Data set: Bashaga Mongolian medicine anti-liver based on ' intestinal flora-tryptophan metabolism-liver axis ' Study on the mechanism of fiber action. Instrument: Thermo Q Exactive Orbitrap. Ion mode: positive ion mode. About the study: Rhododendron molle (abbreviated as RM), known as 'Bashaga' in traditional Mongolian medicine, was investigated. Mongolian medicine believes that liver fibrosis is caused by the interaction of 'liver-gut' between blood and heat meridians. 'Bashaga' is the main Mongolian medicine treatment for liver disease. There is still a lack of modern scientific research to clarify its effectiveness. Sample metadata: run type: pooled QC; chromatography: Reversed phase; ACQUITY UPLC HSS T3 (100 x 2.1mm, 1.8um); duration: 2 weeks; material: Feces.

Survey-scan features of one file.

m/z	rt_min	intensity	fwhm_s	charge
168.0869	1.42	4.9e5	8	-
307.1140	1.42	4.8e5	16	-
258.0977	1.42	4.6e5	15	-
325.1607	1.42	4.5e5	12	-
203.9718	1.42	4.4e5	10	-
161.0297	1.42	4.2e5	12	-
248.9899	1.42	4.1e5	12	-
312.1292	1.42	3.7e5	23	-
173.9614	1.42	3.3e5	16	-
197.0924	1.42	3.1e5	14	-
102.0920	1.42	3.1e5	14	-
299.1352	1.42	2.8e5	10	-
160.9535	1.42	2.6e5	17	-
397.0433	1.45	2.3e6	10	-
277.0009	1.45	2.1e6	12	-
342.1399	1.45	2.1e6	8	-
280.0519	1.45	1.9e6	10	-
309.5702	1.45	1.8e6	6	-
221.1135	1.45	1.6e6	8	-
337.0220	1.45	1.6e6	15	-
396.0353	1.45	1.6e6	10	-
618.1332	1.45	1.3e6	6	-
265.0464	1.45	1.1e6	12	-
355.0783	1.45	1.1e6	10	-
456.0565	1.45	1.1e6	8	-
547.0961	1.45	9.5e5	8	-
361.0782	1.45	9.0e5	13	-
248.1132	1.45	8.7e5	14	-
205.0823	1.45	8.2e5	10	-
457.0640	1.45	8.1e5	8	-
226.0825	1.45	7.8e5	8	-
109.0290	1.45	7.7e5	15	-
275.9931	1.45	7.5e5	21	-
218.1138	1.45	6.1e5	12	-
150.0764	1.45	6.0e5	8	-
277.1397	1.45	5.7e5	19	-
232.9746	1.45	5.4e5	17	-
324.1291	1.45	5.2e5	14	-
379.0326	1.45	4.8e5	13	-
271.0463	1.45	4.5e5	12	-
278.1239	1.45	4.3e5	21	-
246.9903	1.45	3.1e5	28	-
249.1446	1.45	2.9e5	23	-
126.0554	1.49	2.1e6	15	-
295.1028	1.49	1.7e6	17	-
188.0921	1.49	1.5e6	21	-
330.1396	1.49	1.5e6	17	-
253.1298	1.49	1.4e6	8	-
157.0611	1.49	1.4e6	12	-
522.2037	1.49	1.2e6	15	-
259.1404	1.49	1.1e6	10	-
220.1182	1.49	1.0e6	19	-
216.0982	1.49	9.6e5	13	-
322.0222	1.49	8.8e5	17	-
527.1588	1.49	8.5e5	21	-
215.9956	1.49	8.4e5	12	-
303.1666	1.49	7.8e5	10	-
317.0917	1.49	7.7e5	6	-
487.1664	1.49	7.5e5	8	-
230.1139	1.49	7.5e5	15	-
276.0168	1.49	7.4e5	21	-
300.1293	1.49	7.0e5	19	-
532.1368	1.49	7.0e5	8	-
254.1138	1.49	6.4e5	21	-
172.0720	1.49	6.3e5	8	-
241.1300	1.49	6.2e5	8	-
187.0716	1.49	6.1e5	19	-
258.1453	1.49	5.9e5	23	-
289.0920	1.49	5.9e5	10	-
174.0876	1.49	5.8e5	21	-
234.0975	1.49	5.8e5	21	-
191.1030	1.49	5.7e5	15	-
250.0931	1.49	5.7e5	17	-
129.1026	1.49	5.6e5	10	-
200.0921	1.49	5.3e5	19	-
172.0971	1.49	5.2e5	23	-
291.1191	1.49	5.1e5	14	-
228.0981	1.49	5.0e5	21	-
243.1343	1.49	4.8e5	17	-
406.1321	1.49	4.4e5	17	-
317.1457	1.49	3.9e5	13	-
292.1395	1.49	3.8e5	15	-
256.1294	1.49	3.8e5	19	-
258.0063	1.49	3.7e5	14	-
332.1455	1.49	3.7e5	19	-
438.0458	1.49	3.5e5	11	-
129.0550	1.49	3.5e5	23	-
127.0506	1.49	3.5e5	21	-
113.0238	1.49	3.4e5	21	-
391.1835	1.49	3.4e5	13	-
323.1451	1.49	3.0e5	21	-
276.1558	1.49	2.9e5	31	-
114.0667	1.52	2.2e6	17	-
266.1601	1.52	2.1e6	11	-
219.0979	1.52	2.1e6	11	-
148.1276	1.52	2.1e6	11	-
303.1190	1.52	2.0e6	10	-
154.0500	1.52	1.8e6	11	-
280.1395	1.52	1.5e6	13	-
208.1546	1.52	1.5e6	15	-
451.1099	1.52	1.5e6	11	-
233.1135	1.52	1.4e6	13	-
227.1142	1.52	1.3e6	11	-
229.1299	1.52	1.3e6	8	-
301.1509	1.52	1.2e6	13	-
171.0768	1.52	1.2e6	13	-
366.1402	1.52	1.1e6	13	-
384.1507	1.52	1.1e6	8	-
101.0603	1.52	1.1e6	9	-
184.0608	1.52	9.5e5	11	-
285.1448	1.52	9.1e5	15	-
187.1080	1.52	9.1e5	17	-
387.1763	1.52	8.8e5	9	-
131.1183	1.52	8.5e5	13	-
232.1183	1.52	8.0e5	15	-
320.1455	1.52	7.8e5	8	-
143.0818	1.52	7.7e5	17	-
231.0979	1.52	7.7e5	12	-
201.0873	1.52	7.3e5	15	-
231.1706	1.52	7.2e5	11	-
389.1922	1.52	7.2e5	9	-
217.1186	1.52	6.8e5	15	-
242.1025	1.52	6.7e5	11	-
197.0560	1.52	6.7e5	9	-
205.1186	1.52	6.7e5	21	-
262.1287	1.52	6.7e5	21	-
142.0864	1.52	6.5e5	21	-
185.0924	1.52	6.1e5	15	-
202.1077	1.52	5.8e5	19	-
308.1275	1.52	5.6e5	9	-
170.0814	1.52	5.6e5	21	-
204.1233	1.52	5.6e5	17	-
413.0381	1.52	5.6e5	21	-
340.1607	1.52	5.6e5	9	-
188.1033	1.52	5.3e5	11	-
230.0960	1.52	5.1e5	9	-
170.0927	1.52	4.5e5	11	-
315.1554	1.52	4.3e5	32	-
241.1185	1.52	3.8e5	11	-
216.0871	1.52	3.4e5	14	-
232.1294	1.52	3.1e5	13	-
112.0762	1.52	2.7e5	9	-
146.1542	1.56	5.3e5	11	-
116.1075	1.56	2.5e5	11	-
289.1397	1.56	2.0e5	9	-
184.0720	1.59	2.3e6	13	1
123.0557	1.59	1.9e6	13	-
559.0960	1.59	1.4e6	15	1
244.0931	1.59	4.3e5	13	-
272.0655	1.59	3.4e5	11	-
200.9848	1.59	3.0e5	17	-
363.1401	1.59	1.6e5	15	-
211.0604	1.59	1.4e5	13	-
173.9851	1.63	1.5e6	17	-
172.9774	1.63	1.4e6	22	-
127.9797	1.63	6.9e5	15	-
104.9639	1.63	5.2e5	13	-
144.9825	1.63	3.4e5	22	-
125.9865	1.63	3.3e5	9	-
188.9848	1.63	2.0e5	20	-
150.9691	1.67	2.5e5	15	-
437.1272	1.67	1.8e5	13	-
144.9977	1.70	2.9e5	15	-
216.9672	1.70	2.2e5	15	-
190.9879	1.70	2.0e5	18	-
168.0137	1.70	1.5e5	11	-
102.9709	1.70	1.4e5	37	-
146.9616	1.74	6.8e5	56	-
149.9613	1.74	4.4e5	20	-
183.9694	1.74	2.2e5	18	-
126.9559	1.74	2.0e5	33	-
115.9645	1.74	1.9e5	18	-
199.9758	1.74	1.6e5	26	-
242.8921	1.78	1.8e5	37	-
130.9821	1.78	1.5e5	24	-
142.9914	1.78	1.4e5	22	-
143.9593	1.81	1.2e6	39	-
229.9750	1.81	3.1e5	20	-
217.0685	1.81	2.3e5	15	-
229.1437	1.81	1.8e5	39	-
149.9406	1.85	6.2e5	50	-
176.1284	1.85	4.4e5	13	-
137.9644	1.85	4.1e5	54	-
100.9323	1.85	3.4e5	52	-
305.8996	1.85	2.3e5	24	-
340.1243	1.85	2.0e5	26	-
377.0171	1.85	1.6e5	22	-
221.9626	1.85	1.5e5	43	-
159.9764	1.85	1.5e5	20	-
185.9488	1.85	1.5e5	39	-
153.9982	1.85	1.4e5	17	-
114.9486	1.85	1.4e5	24	-
160.9698	1.89	3.6e5	52	-
271.2634	1.89	2.2e5	48	-
219.1747	1.89	1.6e5	24	-
295.2636	1.89	1.5e5	41	-
187.9644	1.89	1.5e5	41	-
212.1033	1.92	1.4e6	22	1
140.9619	1.92	6.0e5	64	-
158.9725	1.92	3.1e5	52	-
